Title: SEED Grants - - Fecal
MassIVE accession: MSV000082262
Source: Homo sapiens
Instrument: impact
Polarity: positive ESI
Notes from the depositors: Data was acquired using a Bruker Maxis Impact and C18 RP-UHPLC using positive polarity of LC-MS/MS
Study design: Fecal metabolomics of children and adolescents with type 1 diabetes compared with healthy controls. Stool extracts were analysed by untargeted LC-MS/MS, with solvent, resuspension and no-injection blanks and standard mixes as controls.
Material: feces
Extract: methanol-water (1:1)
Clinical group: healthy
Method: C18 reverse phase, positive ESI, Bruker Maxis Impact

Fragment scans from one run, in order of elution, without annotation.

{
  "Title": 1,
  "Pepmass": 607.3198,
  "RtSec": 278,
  "ions": [[387.208, 100], [369.198, 41], [388.211, 22], [351.187, 10], [370.201, 10], [287.118, 8], [180.103, 8], [607.321, 7], [247.086, 7], [269.108, 5], [261.110, 5], [366.142, 4], [367.213, 3], [389.212, 3], [229.077, 3], [365.138, 2], [333.176, 2]]
}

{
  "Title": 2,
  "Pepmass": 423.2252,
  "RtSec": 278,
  "ions": [[258.103, 100], [215.024, 57], [399.114, 38], [421.258, 37], [295.086, 36], [105.034, 32], [417.125, 31], [197.012, 28], [313.097, 24], [287.118, 23], [269.109, 20], [247.086, 19], [387.208, 19], [420.248, 18], [179.002, 17], [197.084, 17], [163.076, 16], [209.070, 15]]
}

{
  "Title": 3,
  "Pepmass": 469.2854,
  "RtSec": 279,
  "ions": [[261.111, 100], [387.208, 36], [369.198, 20], [233.079, 20], [247.087, 15], [287.118, 15], [449.185, 13], [269.107, 11], [262.115, 10], [351.186, 9], [388.211, 8], [215.024, 7], [166.058, 7], [245.114, 6], [295.086, 6], [313.099, 6], [105.035, 6], [467.266, 6]]
}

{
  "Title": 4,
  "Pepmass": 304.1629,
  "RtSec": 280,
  "ions": [[215.023, 100], [197.013, 73], [247.086, 66], [287.118, 52], [105.033, 49], [229.075, 38], [269.107, 38], [179.002, 32], [191.059, 21], [209.070, 19], [160.991, 17], [213.079, 16], [211.067, 15], [231.092, 14], [109.103, 14], [217.075, 14], [235.089, 12], [189.044, 12]]
}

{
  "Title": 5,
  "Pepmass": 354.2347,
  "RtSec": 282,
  "ions": [[354.235, 100], [352.219, 37], [307.239, 22], [247.087, 19], [229.077, 18], [351.184, 13], [351.217, 11], [335.269, 10], [352.185, 10], [121.102, 9], [179.000, 9], [335.208, 8], [107.088, 8], [117.070, 8], [289.226, 7], [215.060, 7], [287.119, 7], [91.054, 7]]
}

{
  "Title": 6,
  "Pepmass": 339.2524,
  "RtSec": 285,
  "ions": [[339.253, 100], [337.105, 62], [337.202, 32], [105.034, 31], [337.238, 30], [215.023, 22], [261.107, 15], [233.105, 12], [107.083, 11], [273.105, 11], [197.013, 10], [245.070, 10], [163.076, 10], [179.001, 9], [121.100, 9], [119.087, 9], [225.093, 9], [263.077, 8]]
}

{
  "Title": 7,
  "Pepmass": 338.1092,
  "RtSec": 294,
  "ions": [[247.086, 100], [338.111, 87], [318.246, 82], [336.254, 68], [336.186, 63], [229.079, 59], [336.218, 46], [150.127, 44], [119.087, 34], [105.033, 33], [125.097, 32], [294.914, 31], [215.023, 30], [147.116, 28], [319.236, 28], [133.102, 27], [285.064, 27], [107.049, 25]]
}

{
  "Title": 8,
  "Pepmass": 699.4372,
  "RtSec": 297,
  "ions": [[387.206, 100], [369.196, 21], [388.210, 21], [699.437, 19], [353.231, 8], [247.086, 7], [367.184, 5], [697.423, 5], [385.189, 5], [405.217, 4], [389.213, 4], [370.200, 4], [229.076, 4], [351.186, 4], [367.117, 3], [354.234, 2]]
}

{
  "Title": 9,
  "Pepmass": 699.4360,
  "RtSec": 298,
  "ions": [[387.206, 100], [699.435, 21], [388.209, 21], [369.195, 21], [353.230, 9], [247.085, 8], [385.189, 7], [697.421, 6], [367.181, 5], [370.198, 5], [367.207, 5], [389.211, 4], [405.217, 4], [229.075, 4], [354.234, 3], [351.184, 3], [285.101, 3], [367.118, 3]]
}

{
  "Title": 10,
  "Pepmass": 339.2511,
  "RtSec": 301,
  "ions": [[339.251, 100], [337.105, 24], [247.085, 19], [337.234, 19], [233.105, 17], [337.198, 11], [262.107, 9], [105.033, 9], [229.075, 8], [337.287, 8], [149.058, 8], [95.085, 7], [215.096, 7], [245.103, 7], [244.099, 6], [261.101, 6], [178.112, 5], [241.113, 5]]
}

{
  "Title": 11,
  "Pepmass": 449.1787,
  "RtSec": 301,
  "ions": [[449.179, 100], [333.095, 22], [447.239, 6], [447.275, 6], [334.097, 3], [387.205, 2], [233.080, 1], [229.072, 1], [278.178, 1], [369.196, 1], [233.109, 1], [257.102, 1], [261.110, 1], [446.251, 1], [247.087, 1], [351.214, 1], [107.085, 1], [109.100, 1]]
}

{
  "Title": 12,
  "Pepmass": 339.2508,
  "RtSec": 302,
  "ions": [[339.252, 100], [337.106, 38], [337.235, 33], [211.076, 25], [318.139, 18], [337.199, 15], [247.084, 11], [337.283, 10], [233.106, 10], [181.061, 8], [196.077, 8], [105.034, 8], [199.075, 8], [149.059, 7], [262.106, 7], [215.024, 7], [244.098, 7], [215.095, 6]]
}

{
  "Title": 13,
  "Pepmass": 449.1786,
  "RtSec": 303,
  "ions": [[449.179, 100], [333.095, 25], [133.064, 6], [447.240, 4], [334.097, 4], [229.069, 4], [447.275, 4], [233.080, 3], [369.198, 2], [211.075, 2], [142.158, 1], [351.187, 1], [261.107, 1], [247.087, 1], [145.100, 1], [341.247, 1], [446.263, 1], [257.100, 1]]
}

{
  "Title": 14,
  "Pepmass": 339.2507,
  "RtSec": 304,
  "ions": [[339.250, 100], [211.075, 53], [337.237, 48], [337.107, 42], [318.137, 29], [337.287, 25], [337.201, 24], [185.054, 24], [105.034, 20], [107.049, 16], [199.075, 15], [196.076, 14], [281.155, 13], [163.075, 12], [169.060, 10], [213.084, 10], [309.133, 10], [215.024, 10]]
}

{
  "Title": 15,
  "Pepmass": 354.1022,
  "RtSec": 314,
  "ions": [[354.104, 100], [335.192, 60], [317.179, 48], [352.214, 37], [351.184, 30], [159.116, 27], [81.069, 26], [109.100, 25], [245.072, 24], [247.082, 23], [107.083, 23], [179.000, 23], [93.069, 22], [336.194, 22], [257.111, 22], [97.101, 21], [351.216, 21], [177.127, 20]]
}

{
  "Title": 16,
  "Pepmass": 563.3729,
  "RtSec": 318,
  "ions": [[563.373, 100], [561.340, 12], [560.323, 1], [261.107, 1], [447.271, 1], [445.253, 1], [323.180, 1], [337.101, 1], [561.191, 1], [180.100, 1], [233.074, 1], [505.312, 1], [521.314, 1], [251.127, 1], [353.201, 1], [421.252, 1], [125.095, 1]]
}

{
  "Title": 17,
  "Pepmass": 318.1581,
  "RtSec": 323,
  "ions": [[180.101, 100], [242.069, 57], [224.058, 33], [206.047, 22], [150.062, 14], [181.102, 10], [149.058, 9], [95.085, 8], [105.033, 8], [138.090, 7], [121.099, 7], [120.080, 6], [225.061, 6], [125.095, 6], [83.085, 6], [243.073, 6], [240.055, 5], [109.100, 5]]
}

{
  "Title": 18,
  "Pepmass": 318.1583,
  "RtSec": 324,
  "ions": [[180.101, 100], [242.068, 37], [224.059, 33], [149.059, 27], [206.047, 18], [105.032, 16], [150.063, 11], [81.069, 9], [107.083, 8], [135.115, 8], [240.052, 8], [176.999, 7], [109.099, 7], [121.090, 7], [95.084, 7], [138.090, 6], [243.077, 6], [237.065, 6]]
}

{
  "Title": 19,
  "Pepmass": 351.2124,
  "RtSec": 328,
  "ions": [[351.213, 100], [349.197, 24], [335.188, 15], [251.245, 12], [291.194, 8], [317.175, 7], [163.075, 5], [133.103, 4], [333.184, 4], [336.192, 4], [323.107, 4], [245.069, 4], [326.138, 4], [179.070, 4], [333.288, 4], [95.083, 4], [138.126, 4], [247.087, 4]]
}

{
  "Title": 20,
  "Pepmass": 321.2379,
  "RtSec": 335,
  "ions": [[321.237, 100], [319.222, 41], [215.022, 16], [304.187, 16], [178.998, 11], [197.010, 11], [81.069, 8], [319.276, 7], [105.068, 6], [251.115, 6], [109.100, 6], [95.084, 5], [95.048, 5], [121.101, 5], [196.096, 5], [217.073, 5], [203.111, 4], [173.135, 4]]
}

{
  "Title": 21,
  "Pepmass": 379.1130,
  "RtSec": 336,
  "ions": [[379.113, 100], [377.229, 12], [377.196, 5], [147.113, 5], [263.077, 4], [105.069, 4], [229.073, 3], [377.308, 3], [259.084, 3], [149.126, 3], [109.099, 2], [133.098, 2], [358.277, 2], [359.222, 2], [335.192, 2], [95.085, 2], [105.035, 2], [149.056, 2]]
}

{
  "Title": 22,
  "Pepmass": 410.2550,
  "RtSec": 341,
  "ions": [[309.254, 100], [355.261, 66], [211.073, 54], [145.100, 45], [133.098, 30], [147.117, 30], [135.115, 26], [261.104, 25], [407.239, 23], [149.132, 23], [408.229, 22], [310.250, 22], [165.086, 20], [247.079, 20], [410.259, 20], [109.100, 19], [95.084, 19], [89.060, 18]]
}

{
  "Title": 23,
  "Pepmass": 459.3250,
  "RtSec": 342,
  "ions": [[459.325, 100], [457.311, 39], [457.258, 5], [261.109, 3], [165.089, 3], [457.223, 2], [233.074, 2], [251.123, 2], [159.118, 2], [133.099, 1], [449.774, 1], [445.225, 1], [145.100, 1], [456.309, 1], [137.057, 1], [449.275, 1], [109.101, 1], [161.133, 1]]
}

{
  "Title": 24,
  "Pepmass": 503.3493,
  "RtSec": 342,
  "ions": [[503.352, 100], [501.334, 27], [317.170, 8], [261.109, 5], [345.201, 2], [500.182, 2], [399.146, 2], [417.159, 1], [267.156, 1], [233.077, 1], [262.111, 1], [500.265, 1], [159.114, 1], [371.206, 1], [161.132, 1], [318.175, 1], [180.099, 1], [107.087, 1]]
}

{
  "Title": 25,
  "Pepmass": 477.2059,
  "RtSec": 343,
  "ions": [[477.205, 100], [163.074, 42], [355.166, 32], [475.206, 27], [415.185, 24], [475.263, 23], [257.098, 22], [361.123, 19], [304.263, 18], [475.317, 17], [161.035, 15], [149.021, 14], [105.033, 13], [261.106, 12], [165.089, 10], [446.224, 8], [109.100, 7], [149.057, 7]]
}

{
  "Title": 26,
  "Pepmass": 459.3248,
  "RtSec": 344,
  "ions": [[459.324, 100], [457.309, 50], [261.107, 7], [165.088, 6], [233.074, 3], [371.206, 3], [107.085, 2], [251.125, 2], [119.085, 2], [159.114, 2], [353.196, 2], [133.100, 2], [137.057, 2], [247.083, 2], [191.103, 2], [157.098, 2], [151.074, 2], [163.111, 1]]
}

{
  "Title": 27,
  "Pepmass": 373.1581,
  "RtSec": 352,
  "ions": [[371.273, 100], [268.261, 52], [163.073, 21], [135.115, 19], [373.161, 17], [179.068, 17], [353.194, 15], [105.032, 13], [121.027, 13], [371.205, 12], [161.131, 12], [357.277, 11], [107.084, 10], [139.074, 9], [369.193, 9], [149.057, 8], [269.263, 8], [109.100, 8]]
}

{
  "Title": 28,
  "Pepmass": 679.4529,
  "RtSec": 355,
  "ions": [[679.453, 100], [365.132, 11], [677.433, 7], [337.101, 6], [415.276, 5], [381.126, 4], [367.206, 3], [335.216, 2], [366.134, 2], [363.116, 2], [357.274, 2], [365.222, 2], [338.102, 2], [323.251, 1], [433.289, 1], [365.190, 1], [416.281, 1], [677.312, 1]]
}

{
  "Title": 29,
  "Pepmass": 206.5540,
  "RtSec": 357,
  "ions": [[105.032, 100], [197.010, 83], [178.998, 54], [95.048, 20], [160.988, 20], [77.037, 14], [117.000, 9], [106.039, 9], [198.012, 7], [184.001, 3], [56.968, 3], [199.038, 3]]
}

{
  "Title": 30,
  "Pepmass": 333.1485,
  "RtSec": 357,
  "ions": [[149.057, 100], [105.032, 35], [150.061, 12], [215.019, 7], [197.009, 6], [106.035, 3], [178.999, 3]]
}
